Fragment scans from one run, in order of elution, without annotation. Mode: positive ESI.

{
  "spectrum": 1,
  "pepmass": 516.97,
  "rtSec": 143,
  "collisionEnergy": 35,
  "mz_values": [151.0930, 268.7077],
  "intensity_values": [999, 606]
}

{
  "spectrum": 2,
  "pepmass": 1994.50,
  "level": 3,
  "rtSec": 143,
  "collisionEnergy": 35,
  "mz_values": [1820.3325, 1841.0759, 1887.7263, 1890.8181, 1896.6545, 1904.2515, 1920.4402, 1925.8113, 1927.9658, 1931.9346, 1939.6409, 1949.4094, 1953.0461, 1956.5432, 1957.5120, 1961.0857, 1967.6062, 1973.5334, 1975.1560, 1976.8396, 1978.0269, 1980.5879, 1981.7273, 1982.7166, 1983.7458, 1987.7693, 1989.3987, 1991.9412],
  "intensity_values": [83, 80, 114, 415, 388, 143, 225, 391, 193, 265, 77, 126, 77, 206, 111, 128, 508, 667, 153, 668, 228, 999, 81, 107, 183, 80, 208, 164]
}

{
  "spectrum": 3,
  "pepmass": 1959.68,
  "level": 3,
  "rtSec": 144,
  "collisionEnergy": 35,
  "mz_values": [1345.0857, 1839.6770, 1863.3933, 1875.6606, 1876.4504, 1883.7144, 1885.9053, 1893.2905, 1896.0681, 1913.5188, 1915.5381, 1916.6941, 1918.2693, 1918.9622, 1923.5818, 1924.6162, 1929.7136, 1938.5771, 1940.3005, 1940.9028, 1945.4211, 1947.1731, 1947.9670, 1948.9397, 1951.2825, 1952.2510, 1954.0461, 1956.9004],
  "intensity_values": [264, 254, 89, 457, 146, 93, 64, 363, 106, 792, 401, 124, 99, 539, 258, 175, 121, 605, 316, 803, 999, 725, 317, 175, 581, 116, 151, 477]
}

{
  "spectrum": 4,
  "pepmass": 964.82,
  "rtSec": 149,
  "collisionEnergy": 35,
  "mz_values": [866.4241, 893.4940],
  "intensity_values": [423, 999]
}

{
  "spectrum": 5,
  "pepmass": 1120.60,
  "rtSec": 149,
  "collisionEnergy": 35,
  "mz_values": [344.8038, 1102.9609],
  "intensity_values": [268, 999]
}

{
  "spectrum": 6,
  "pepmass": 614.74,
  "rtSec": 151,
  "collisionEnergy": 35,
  "mz_values": [184.5244, 343.2960],
  "intensity_values": [236, 999]
}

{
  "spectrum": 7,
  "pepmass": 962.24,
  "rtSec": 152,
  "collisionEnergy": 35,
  "mz_values": [384.3729, 539.1934],
  "intensity_values": [999, 827]
}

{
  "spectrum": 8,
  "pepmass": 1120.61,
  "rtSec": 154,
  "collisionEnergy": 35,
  "mz_values": [763.3775],
  "intensity_values": [999]
}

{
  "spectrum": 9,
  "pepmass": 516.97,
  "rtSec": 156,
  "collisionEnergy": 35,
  "mz_values": [497.1668],
  "intensity_values": [999]
}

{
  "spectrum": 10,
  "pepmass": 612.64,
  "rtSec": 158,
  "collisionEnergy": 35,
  "mz_values": [379.4802],
  "intensity_values": [999]
}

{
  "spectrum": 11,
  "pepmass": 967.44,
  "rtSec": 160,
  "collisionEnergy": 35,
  "mz_values": [434.3375],
  "intensity_values": [999]
}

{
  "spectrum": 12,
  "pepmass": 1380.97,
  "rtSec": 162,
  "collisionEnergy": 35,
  "mz_values": [519.3102, 980.3926, 1095.1423],
  "intensity_values": [999, 414, 246]
}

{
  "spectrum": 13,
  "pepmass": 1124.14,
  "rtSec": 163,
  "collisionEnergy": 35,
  "mz_values": [304.4247, 1121.0000],
  "intensity_values": [376, 999]
}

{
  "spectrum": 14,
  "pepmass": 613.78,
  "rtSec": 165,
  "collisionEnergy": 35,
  "mz_values": [162.4078, 264.1671, 297.9048],
  "intensity_values": [918, 789, 999]
}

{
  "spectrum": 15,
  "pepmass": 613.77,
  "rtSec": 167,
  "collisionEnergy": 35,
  "mz_values": [375.5958],
  "intensity_values": [999]
}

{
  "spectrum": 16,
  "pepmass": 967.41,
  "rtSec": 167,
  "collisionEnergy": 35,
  "mz_values": [363.9451, 525.8484],
  "intensity_values": [999, 568]
}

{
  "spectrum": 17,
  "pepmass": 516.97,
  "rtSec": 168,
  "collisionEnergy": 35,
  "mz_values": [512.6181],
  "intensity_values": [999]
}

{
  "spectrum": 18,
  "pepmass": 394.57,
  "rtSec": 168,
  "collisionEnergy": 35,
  "mz_values": [126.7003],
  "intensity_values": [999]
}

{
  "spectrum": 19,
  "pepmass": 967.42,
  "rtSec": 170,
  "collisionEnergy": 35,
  "mz_values": [431.5037, 897.5406],
  "intensity_values": [790, 999]
}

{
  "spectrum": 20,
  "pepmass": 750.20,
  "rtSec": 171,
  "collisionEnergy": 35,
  "mz_values": [296.9368],
  "intensity_values": [999]
}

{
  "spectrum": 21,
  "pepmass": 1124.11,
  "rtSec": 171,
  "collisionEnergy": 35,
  "mz_values": [323.3301, 475.6222],
  "intensity_values": [999, 939]
}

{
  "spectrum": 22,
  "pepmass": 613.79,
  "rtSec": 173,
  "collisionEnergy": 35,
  "mz_values": [356.2284],
  "intensity_values": [999]
}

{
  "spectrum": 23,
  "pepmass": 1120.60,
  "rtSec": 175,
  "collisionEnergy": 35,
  "mz_values": [542.2207],
  "intensity_values": [999]
}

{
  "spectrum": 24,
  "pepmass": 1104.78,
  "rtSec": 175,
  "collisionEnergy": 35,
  "mz_values": [759.2064, 1031.2013],
  "intensity_values": [296, 999]
}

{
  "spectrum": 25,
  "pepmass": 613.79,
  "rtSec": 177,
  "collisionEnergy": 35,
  "mz_values": [589.9827],
  "intensity_values": [999]
}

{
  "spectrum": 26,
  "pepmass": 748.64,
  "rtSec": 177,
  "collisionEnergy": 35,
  "mz_values": [651.2318],
  "intensity_values": [999]
}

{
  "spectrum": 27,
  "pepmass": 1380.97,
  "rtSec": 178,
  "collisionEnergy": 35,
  "mz_values": [1342.4208],
  "intensity_values": [999]
}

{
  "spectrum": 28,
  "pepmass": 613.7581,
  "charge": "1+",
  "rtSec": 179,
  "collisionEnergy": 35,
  "mz_values": [366.1201, 559.4284],
  "intensity_values": [97, 999]
}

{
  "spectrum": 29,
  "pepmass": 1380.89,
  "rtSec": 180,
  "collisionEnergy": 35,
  "mz_values": [720.0898],
  "intensity_values": [999]
}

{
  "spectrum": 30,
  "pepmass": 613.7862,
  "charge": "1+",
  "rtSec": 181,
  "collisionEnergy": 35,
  "mz_values": [360.8100, 377.6469, 426.5386],
  "intensity_values": [888, 999, 631]
}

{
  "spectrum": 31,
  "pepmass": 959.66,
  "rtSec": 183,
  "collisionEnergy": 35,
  "mz_values": [298.0639],
  "intensity_values": [999]
}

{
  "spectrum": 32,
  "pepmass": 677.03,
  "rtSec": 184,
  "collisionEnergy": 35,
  "mz_values": [327.1167, 494.6456, 626.9423],
  "intensity_values": [141, 999, 81]
}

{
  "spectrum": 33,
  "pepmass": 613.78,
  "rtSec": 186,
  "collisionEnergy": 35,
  "mz_values": [423.1365],
  "intensity_values": [999]
}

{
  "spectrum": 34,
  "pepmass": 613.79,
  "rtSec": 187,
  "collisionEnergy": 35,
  "mz_values": [244.8987, 269.4205, 483.4946, 609.5358],
  "intensity_values": [999, 159, 251, 243]
}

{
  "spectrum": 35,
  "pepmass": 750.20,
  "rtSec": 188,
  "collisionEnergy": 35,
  "mz_values": [273.9397],
  "intensity_values": [999]
}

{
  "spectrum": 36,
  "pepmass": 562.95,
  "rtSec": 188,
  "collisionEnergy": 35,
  "mz_values": [357.5167],
  "intensity_values": [999]
}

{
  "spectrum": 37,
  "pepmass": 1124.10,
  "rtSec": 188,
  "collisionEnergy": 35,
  "mz_values": [318.3151, 573.5226, 889.4591, 939.5305],
  "intensity_values": [999, 803, 638, 953]
}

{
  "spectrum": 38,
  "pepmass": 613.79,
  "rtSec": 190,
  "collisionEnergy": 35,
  "mz_values": [160.1389],
  "intensity_values": [999]
}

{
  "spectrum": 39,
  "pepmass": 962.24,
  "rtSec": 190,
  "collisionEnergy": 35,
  "mz_values": [908.5361],
  "intensity_values": [999]
}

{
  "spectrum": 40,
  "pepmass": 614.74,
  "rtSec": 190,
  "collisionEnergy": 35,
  "mz_values": [188.9523],
  "intensity_values": [999]
}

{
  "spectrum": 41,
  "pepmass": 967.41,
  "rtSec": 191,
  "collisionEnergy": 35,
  "mz_values": [317.9922, 704.4405, 729.8135],
  "intensity_values": [977, 920, 999]
}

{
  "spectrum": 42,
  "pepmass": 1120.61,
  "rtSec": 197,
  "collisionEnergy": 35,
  "mz_values": [841.1803, 1094.2025],
  "intensity_values": [999, 593]
}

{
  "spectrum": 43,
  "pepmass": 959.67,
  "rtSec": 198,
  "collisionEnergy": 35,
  "mz_values": [251.6434],
  "intensity_values": [999]
}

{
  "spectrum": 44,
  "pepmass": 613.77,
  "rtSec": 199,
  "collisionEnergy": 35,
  "mz_values": [478.6893],
  "intensity_values": [999]
}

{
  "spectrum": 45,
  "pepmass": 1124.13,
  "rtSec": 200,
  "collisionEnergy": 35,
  "mz_values": [551.5442],
  "intensity_values": [999]
}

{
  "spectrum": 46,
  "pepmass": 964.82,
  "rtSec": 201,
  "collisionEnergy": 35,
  "mz_values": [334.4508, 628.0213],
  "intensity_values": [999, 639]
}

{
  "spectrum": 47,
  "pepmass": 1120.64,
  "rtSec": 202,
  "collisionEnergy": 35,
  "mz_values": [395.0171, 1046.7495],
  "intensity_values": [985, 999]
}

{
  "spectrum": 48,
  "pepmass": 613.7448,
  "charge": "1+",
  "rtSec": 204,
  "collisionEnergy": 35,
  "mz_values": [455.2902],
  "intensity_values": [999]
}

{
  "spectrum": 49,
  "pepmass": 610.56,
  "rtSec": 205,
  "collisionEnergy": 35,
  "mz_values": [410.5375],
  "intensity_values": [999]
}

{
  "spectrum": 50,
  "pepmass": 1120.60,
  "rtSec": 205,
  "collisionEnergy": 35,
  "mz_values": [514.7421, 908.0110],
  "intensity_values": [364, 999]
}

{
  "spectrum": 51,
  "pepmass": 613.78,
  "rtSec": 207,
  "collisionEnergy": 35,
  "mz_values": [513.6223],
  "intensity_values": [999]
}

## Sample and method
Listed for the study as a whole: food metagenome, blank sample
MS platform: LTQ-FT (Thermo Fisher Scientific)
Sample: organism: food metagenome; food: Lactic acid bacteria beverages
Data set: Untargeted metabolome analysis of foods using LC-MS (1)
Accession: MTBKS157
